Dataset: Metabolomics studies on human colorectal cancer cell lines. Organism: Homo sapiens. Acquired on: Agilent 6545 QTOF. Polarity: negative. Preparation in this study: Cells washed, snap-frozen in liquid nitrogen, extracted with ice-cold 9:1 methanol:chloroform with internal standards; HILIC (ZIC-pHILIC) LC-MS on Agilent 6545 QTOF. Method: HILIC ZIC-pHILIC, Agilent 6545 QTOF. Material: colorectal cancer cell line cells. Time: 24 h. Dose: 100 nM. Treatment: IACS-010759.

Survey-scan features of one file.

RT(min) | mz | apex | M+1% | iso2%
4.50 | 381.182 | 4.3e3 | - | -
4.50 | 418.099 | 4.3e3 | - | -
4.50 | 175.114 | 2.9e3 | - | -
4.50 | 397.231 | 2.8e3 | - | -
4.50 | 197.117 | 2.7e3 | - | -
4.50 | 526.349 | 2.6e3 | - | -
4.50 | 417.225 | 2.4e3 | - | -
4.50 | 1002.321 | 2.4e3 | - | -
4.50 | 112.986 | 2.3e3 | - | -
4.50 | 1030.351 | 2.2e3 | - | -
4.50 | 302.164 | 2.2e3 | - | -
4.52 | 301.165 | 1.0e4 | 24 | 106
4.52 | 197.171 | 7.2e3 | - | -
4.52 | 309.101 | 6.7e3 | - | -
4.52 | 274.165 | 4.7e3 | - | -
4.52 | 217.107 | 4.5e3 | - | -
4.52 | 345.154 | 4.5e3 | - | -
4.52 | 309.126 | 4.3e3 | - | -
4.52 | 514.325 | 4.1e3 | - | -
4.52 | 129.069 | 4.0e3 | - | -
4.52 | 347.170 | 3.8e3 | - | -
4.52 | 400.232 | 3.3e3 | - | -
4.52 | 87.008 | 3.1e3 | - | -
4.52 | 199.061 | 3.1e3 | - | -
4.52 | 275.148 | 3.0e3 | - | -
4.52 | 257.102 | 2.9e3 | - | -
4.52 | 416.253 | 2.8e3 | - | -
4.52 | 403.206 | 2.6e3 | - | -
4.52 | 299.149 | 2.4e3 | - | -
4.52 | 370.221 | 2.3e3 | - | -
4.52 | 219.123 | 2.2e3 | - | -
4.52 | 155.086 | 2.2e3 | - | -
4.52 | 217.126 | 2.1e3 | - | -
4.53 | 236.112 | 1.0e4 | - | -
4.53 | 257.139 | 8.6e3 | - | -
4.53 | 230.140 | 7.4e3 | - | -
4.53 | 256.157 | 6.3e3 | - | -
4.53 | 289.151 | 6.2e3 | - | -
4.53 | 342.188 | 5.7e3 | - | -
4.53 | 273.168 | 5.2e3 | - | -
4.53 | 227.092 | 5.2e3 | - | -
4.53 | 112.015 | 4.9e3 | - | -
4.53 | 213.076 | 4.8e3 | - | -
4.53 | 356.210 | 4.7e3 | - | -
4.53 | 259.117 | 4.6e3 | - | -
4.53 | 215.092 | 4.4e3 | - | -
4.53 | 386.253 | 4.3e3 | - | -
4.53 | 230.161 | 4.3e3 | - | -
4.53 | 211.115 | 4.2e3 | - | -
4.53 | 187.097 | 4.2e3 | - | -
4.53 | 187.061 | 4.1e3 | - | -
4.53 | 201.076 | 4.1e3 | - | -
4.53 | 185.082 | 4.0e3 | - | -
4.53 | 258.136 | 3.8e3 | - | -
4.53 | 231.123 | 3.3e3 | - | -
4.53 | 300.180 | 3.3e3 | - | -
4.53 | 374.216 | 3.3e3 | - | -
4.53 | 231.087 | 3.2e3 | - | -
4.53 | 594.989 | 3.1e3 | - | -
4.53 | 386.214 | 3.1e3 | - | -
4.53 | 315.143 | 3.0e3 | - | -
4.53 | 385.202 | 2.8e3 | - | -
4.53 | 229.071 | 2.8e3 | - | -
4.53 | 199.007 | 2.7e3 | - | -
4.53 | 229.107 | 2.7e3 | - | -
4.53 | 329.191 | 2.7e3 | - | -
4.53 | 285.167 | 2.6e3 | - | -
4.53 | 203.092 | 2.4e3 | - | -
4.53 | 283.153 | 2.3e3 | - | -
4.53 | 351.166 | 2.3e3 | - | -
4.53 | 286.130 | 2.2e3 | - | -
4.53 | 173.081 | 2.1e3 | - | -
4.54 | 200.146 | 8.8e3 | - | -
4.54 | 227.128 | 8.8e3 | - | -
4.54 | 388.198 | 8.8e3 | 30 | -
4.54 | 344.208 | 8.7e3 | - | -
4.54 | 211.097 | 8.0e3 | 23 | -
4.54 | 402.212 | 7.2e3 | - | -
4.54 | 333.155 | 6.8e3 | - | -
4.54 | 287.149 | 6.6e3 | - | -
4.54 | 372.238 | 5.7e3 | - | -
4.54 | 330.192 | 5.1e3 | - | -
4.54 | 227.145 | 4.9e3 | - | -
4.54 | 435.084 | 4.9e3 | - | -
4.54 | 388.222 | 4.7e3 | - | -
4.54 | 261.133 | 4.2e3 | - | -
4.54 | 402.239 | 4.0e3 | - | -
4.54 | 360.203 | 4.0e3 | - | -
4.54 | 356.206 | 3.7e3 | - | -
4.54 | 372.202 | 3.4e3 | - | -
4.54 | 358.221 | 3.1e3 | - | -
4.54 | 245.160 | 3.1e3 | - | -
4.54 | 329.160 | 3.0e3 | - | -
4.54 | 512.333 | 2.9e3 | - | -
4.54 | 286.165 | 2.9e3 | - | -
4.54 | 245.102 | 2.6e3 | - | -
4.54 | 358.187 | 2.6e3 | - | -
4.54 | 244.121 | 2.4e3 | - | -
4.54 | 157.086 | 2.3e3 | - | -
4.54 | 331.196 | 2.3e3 | - | -
4.54 | 316.177 | 2.3e3 | - | -
4.54 | 286.198 | 2.3e3 | - | -
4.54 | 374.182 | 2.2e3 | - | -
4.54 | 113.060 | 2.2e3 | - | -
4.55 | 293.124 | 3.8e3 | - | -
4.56 | 122.912 | 3.2e3 | - | -
4.58 | 904.551 | 2.6e3 | - | -
4.64 | 876.520 | 2.2e3 | - | -
4.67 | 309.170 | 2.9e3 | - | -
4.67 | 119.907 | 2.7e3 | - | -
4.67 | 203.129 | 2.1e3 | - | -
4.70 | 247.455 | 2.8e3 | - | -
4.70 | 255.123 | 2.3e3 | - | -
4.71 | 122.898 | 5.8e3 | - | -
4.71 | 544.991 | 2.5e3 | - | -
4.71 | 245.918 | 2.4e3 | - | -
4.71 | 189.130 | 2.4e3 | - | -
4.72 | 236.097 | 4.4e3 | - | -
4.72 | 337.160 | 2.6e3 | - | -
4.73 | 188.035 | 4.0e3 | - | -
4.73 | 169.098 | 3.3e3 | - | -
4.73 | 244.119 | 2.4e3 | - | -
4.75 | 244.157 | 3.5e3 | - | -
4.75 | 303.145 | 2.4e3 | - | -
4.79 | 394.998 | 3.2e3 | - | -
4.80 | 120.053 | 6.6e3 | - | -
4.80 | 189.031 | 2.3e3 | - | -
4.81 | 229.144 | 5.4e3 | - | -
4.84 | 189.034 | 2.1e3 | - | -
4.85 | 765.551 | 2.5e3 | - | -
4.90 | 764.548 | 4.6e3 | - | -
4.90 | 339.200 | 3.4e3 | - | -
4.90 | 241.111 | 2.2e3 | - | -
4.92 | 229.163 | 4.8e3 | - | -
4.92 | 444.997 | 2.8e3 | - | -
4.93 | 293.196 | 4.0e3 | - | -
4.94 | 716.551 | 3.9e3 | 45 | -
4.98 | 764.514 | 3.0e3 | - | -
4.98 | 603.987 | 2.4e3 | - | -
4.98 | 188.053 | 2.2e3 | - | -
4.99 | 154.037 | 2.7e3 | - | -
5.03 | 250.977 | 2.8e3 | - | -
5.05 | 188.093 | 2.5e3 | - | -
5.06 | 560.900 | 6.9e3 | - | -
5.06 | 92.025 | 2.2e3 | - | -
5.07 | 544.992 | 2.4e3 | - | -
5.08 | 331.001 | 2.1e3 | - | -
5.09 | 241.108 | 2.3e3 | - | -
5.11 | 435.106 | 3.7e3 | - | -
5.14 | 764.512 | 2.5e3 | - | -
5.14 | 87.008 | 2.1e3 | - | -
5.15 | 716.551 | 2.9e3 | - | -
5.16 | 494.994 | 2.9e3 | - | -
5.16 | 166.070 | 2.3e3 | - | -
5.17 | 239.158 | 4.0e3 | - | -
5.18 | 325.205 | 2.6e3 | - | -
5.21 | 294.984 | 2.7e3 | - | -
5.21 | 416.112 | 2.7e3 | - | -
5.25 | 247.456 | 3.3e3 | - | -
5.26 | 236.096 | 3.4e3 | - | -
5.26 | 744.584 | 2.2e3 | - | -
5.28 | 236.093 | 3.1e3 | - | -
5.28 | 297.166 | 2.8e3 | - | -
5.28 | 144.045 | 2.6e3 | - | -
5.32 | 418.099 | 3.3e3 | - | -
5.32 | 188.939 | 2.9e3 | - | -
5.32 | 185.098 | 2.4e3 | - | -
5.33 | 243.159 | 7.3e3 | 25 | -
5.35 | 200.129 | 8.4e3 | 19 | -
5.37 | 435.106 | 6.1e3 | 29 | -
5.37 | 200.146 | 4.4e3 | - | -
5.37 | 293.196 | 2.2e3 | - | -
5.37 | 342.046 | 2.1e3 | - | -
5.38 | 196.044 | 7.0e3 | - | -
5.38 | 562.900 | 2.4e3 | - | -
5.43 | 122.968 | 3.5e3 | - | -
5.45 | 229.144 | 2.3e3 | - | -
5.47 | 173.045 | 3.5e3 | - | -
5.49 | 190.071 | 4.0e3 | - | -
5.49 | 244.101 | 3.0e3 | - | -
5.51 | 190.053 | 8.5e3 | 21 | -
5.51 | 186.113 | 3.9e3 | - | -
5.52 | 189.033 | 2.6e3 | - | -
5.55 | 562.900 | 2.7e3 | - | -
5.59 | 247.452 | 3.8e3 | - | -
5.63 | 339.221 | 2.2e3 | - | -
5.64 | 435.106 | 7.4e3 | - | -
5.64 | 199.060 | 2.2e3 | - | -
5.65 | 418.099 | 3.8e3 | - | -
5.67 | 444.996 | 3.3e3 | - | -
5.71 | 164.035 | 3.1e3 | - | -
5.72 | 603.986 | 2.4e3 | - | -
5.72 | 95.981 | 2.3e3 | - | -
5.73 | 354.051 | 3.3e3 | - | -
5.76 | 172.958 | 3.2e3 | - | -
5.76 | 257.083 | 2.5e3 | - | -
5.77 | 247.458 | 4.1e3 | - | -
5.77 | 544.992 | 2.9e3 | - | -
5.78 | 244.082 | 6.1e3 | - | -
5.82 | 120.053 | 5.5e3 | - | -
